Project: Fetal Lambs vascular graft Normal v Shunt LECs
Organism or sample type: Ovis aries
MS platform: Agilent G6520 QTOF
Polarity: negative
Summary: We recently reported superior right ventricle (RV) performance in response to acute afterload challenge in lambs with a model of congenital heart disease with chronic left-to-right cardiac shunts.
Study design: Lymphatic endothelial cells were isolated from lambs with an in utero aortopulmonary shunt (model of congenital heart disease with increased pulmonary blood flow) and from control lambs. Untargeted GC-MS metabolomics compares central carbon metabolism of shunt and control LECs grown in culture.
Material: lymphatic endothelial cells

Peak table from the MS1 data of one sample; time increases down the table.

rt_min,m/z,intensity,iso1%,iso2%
10.19,144.968,1.5e3,-,-
10.21,260.994,2.7e3,-,-
10.21,209.972,2.6e3,-,-
10.21,201.802,2.4e3,-,-
10.21,319.989,2.4e3,-,-
10.21,178.996,2.3e3,-,-
10.21,410.021,1.7e3,-,-
10.23,102.957,4.8e3,-,-
10.23,337.017,4.1e3,-,-
10.23,262.031,2.5e3,-,-
10.23,416.954,2.4e3,-,-
10.23,334.952,1.9e3,-,-
10.24,866.007,4.3e3,-,-
10.24,286.090,3.4e3,-,-
10.24,347.045,3.0e3,-,-
10.24,390.039,2.6e3,-,-
10.24,289.979,2.2e3,-,-
10.24,369.126,2.2e3,-,-
10.24,496.001,1.9e3,-,-
10.24,275.011,1.9e3,-,-
10.24,403.969,1.8e3,-,-
10.24,104.954,1.8e3,-,-
10.24,658.946,1.6e3,-,-
10.24,335.985,1.6e3,-,-
10.24,264.011,1.6e3,-,-
10.26,428.016,4.6e3,-,-
10.26,348.965,3.5e3,-,-
10.26,404.054,3.1e3,-,-
10.26,322.059,2.7e3,-,-
10.26,266.962,2.1e3,-,-
10.26,344.035,1.7e3,-,-
10.28,278.025,4.6e3,-,-
10.28,300.105,3.8e3,-,-
10.28,382.010,3.7e3,-,-
10.28,346.016,3.5e3,-,-
10.28,510.019,3.4e3,-,-
10.28,429.046,3.3e3,-,-
10.28,511.047,3.1e3,-,-
10.28,593.043,2.5e3,-,-
10.28,485.013,2.5e3,-,-
10.28,430.968,2.4e3,-,-
10.28,512.972,2.3e3,-,-
10.28,486.053,2.3e3,-,-
10.28,547.999,2.0e3,-,-
10.28,430.078,1.5e3,-,-
10.28,719.964,1.5e3,-,-
10.29,525.063,4.5e3,-,-
10.29,417.035,3.8e3,-,-
10.29,464.013,3.4e3,-,-
10.29,432.001,3.2e3,-,-
10.29,335.033,2.9e3,-,-
10.29,403.007,2.7e3,-,-
10.29,301.036,2.7e3,-,-
10.29,592.018,2.6e3,-,-
10.29,349.998,2.4e3,-,-
10.29,674.015,2.4e3,-,-
10.29,628.962,2.3e3,-,-
10.29,323.023,2.3e3,-,-
10.29,499.993,1.9e3,-,-
10.29,382.105,1.8e3,-,-
10.29,713.007,1.7e3,-,-
10.29,651.975,1.7e3,-,-
10.29,668.952,1.6e3,-,-
10.29,596.001,1.6e3,-,-
10.29,750.948,1.6e3,-,-
10.29,272.012,1.6e3,-,-
10.29,466.001,1.4e3,-,-
10.31,607.064,3.7e3,-,-
10.31,770.022,2.3e3,-,-
10.31,465.039,2.2e3,-,-
10.31,480.002,2.2e3,-,-
10.31,547.041,2.1e3,-,-
10.31,874.956,2.0e3,-,-
10.31,755.998,2.0e3,-,-
10.31,354.017,2.0e3,-,-
10.31,501.990,1.8e3,-,-
10.31,198.976,1.8e3,-,-
10.31,518.971,1.8e3,-,-
10.31,203.013,1.7e3,-,-
10.31,677.999,1.6e3,-,-
10.31,453.981,1.6e3,-,-
10.31,829.982,1.5e3,-,-
10.31,734.957,1.5e3,-,-
10.31,692.964,1.5e3,-,-
10.31,319.094,1.4e3,-,-
10.31,436.018,1.3e3,-,-
10.33,362.981,4.8e3,-,-
10.33,688.033,4.0e3,-,-
10.33,629.998,2.7e3,-,-
10.33,711.993,2.6e3,-,-
10.33,514.001,2.2e3,-,-
10.33,793.987,2.2e3,-,-
10.33,779.997,2.0e3,-,-
10.33,665.994,2.0e3,-,-
10.33,411.994,1.7e3,-,-
10.33,875.975,1.7e3,69,-
10.33,615.986,1.5e3,-,-
10.33,759.982,1.4e3,-,-
10.33,911.972,1.4e3,-,-
10.33,861.963,1.3e3,-,-
10.34,562.005,3.4e3,-,-
10.34,280.978,3.3e3,-,-
10.34,560.031,3.3e3,-,-
10.34,784.042,2.7e3,-,-
10.34,583.994,2.1e3,-,-
10.34,815.975,1.8e3,-,-
10.34,733.977,1.7e3,-,-
10.34,190.009,1.6e3,-,-
10.36,444.983,3.7e3,-,-
10.36,644.005,3.6e3,-,-
10.36,808.002,3.2e3,-,-
10.36,747.990,1.8e3,-,-
10.36,754.953,1.5e3,-,-
10.36,853.961,1.4e3,-,-
10.36,943.959,1.3e3,-,-
10.36,757.954,1.3e3,-,-
10.38,702.045,4.6e3,-,-
10.38,608.987,2.4e3,-,-
10.38,1040.017,2.2e3,-,-
10.38,816.945,2.1e3,-,-
10.38,793.994,2.1e3,-,-
10.38,364.977,1.8e3,-,-
10.38,772.956,1.7e3,-,-
10.38,978.970,1.6e3,-,-
10.38,691.976,1.6e3,-,-
10.38,857.965,1.6e3,-,-
10.38,388.948,1.4e3,-,-
10.38,581.037,1.4e3,-,-
10.38,749.962,1.3e3,-,-
10.39,889.990,1.9e3,-,-
10.39,822.948,1.4e3,-,-
10.39,861.976,1.3e3,-,-
10.39,1003.943,1.3e3,-,-
10.39,959.954,1.3e3,-,-
10.39,847.967,1.3e3,-,-
10.41,386.942,2.0e3,-,-
10.41,697.987,1.8e3,-,-
10.41,913.947,1.5e3,-,-
10.41,658.959,1.5e3,-,-
10.41,798.948,1.4e3,-,-
10.43,594.971,2.1e3,-,-
10.43,831.948,1.7e3,-,-
10.43,193.016,1.6e3,-,-
10.43,222.936,1.4e3,-,-
10.44,526.986,2.9e3,-,-
10.44,171.137,2.1e3,-,-
10.44,304.940,1.7e3,-,-
10.44,274.127,1.6e3,-,-
10.44,169.011,1.4e3,-,-
10.44,1018.936,1.4e3,-,-
10.46,676.967,2.3e3,-,-
10.46,652.936,2.1e3,-,-
10.46,553.008,1.4e3,-,-
10.48,552.034,4.9e3,-,-
10.48,308.096,1.7e3,-,-
10.48,971.974,1.6e3,-,-
10.48,774.948,1.6e3,-,-
10.48,840.953,1.5e3,-,-
10.48,903.989,1.4e3,-,-
10.48,744.950,1.4e3,-,-
10.48,900.940,1.4e3,-,-
10.48,922.939,1.4e3,-,-
10.48,1032.930,1.3e3,-,-
10.48,962.933,1.3e3,-,-
10.48,620.994,1.3e3,-,-
10.49,672.982,3.0e3,-,-
10.49,561.994,2.0e3,-,-
10.49,398.985,2.0e3,-,-
10.49,60.018,1.9e3,-,-
10.49,739.998,1.8e3,-,-
10.49,836.957,1.8e3,-,-
10.49,960.963,1.7e3,-,-
10.49,868.931,1.5e3,-,-
10.51,240.969,3.3e3,-,-
10.51,690.979,2.1e3,-,-
10.51,471.013,1.9e3,-,-
10.51,207.008,1.8e3,-,-
10.51,821.984,1.8e3,-,-
10.51,772.963,1.6e3,-,-
10.51,329.989,1.5e3,-,-
10.51,300.962,1.5e3,-,-
10.51,434.948,1.5e3,-,-
10.51,176.046,1.4e3,-,-
10.53,926.961,3.0e3,-,-
10.53,411.991,2.0e3,-,-
10.53,143.107,2.0e3,-,-
10.53,217.004,1.9e3,-,-
10.53,880.985,1.8e3,-,-
10.53,242.966,1.8e3,-,-
10.53,854.932,1.8e3,-,-
10.53,946.970,1.7e3,-,-
10.53,658.968,1.7e3,-,-
10.53,567.008,1.6e3,-,-
10.53,857.952,1.5e3,-,-
10.53,755.979,1.5e3,-,-
10.53,1072.921,1.3e3,-,-
10.53,692.952,1.3e3,-,-
10.53,914.939,1.3e3,-,-
10.54,716.025,2.2e3,-,-
10.54,1048.933,1.8e3,-,-
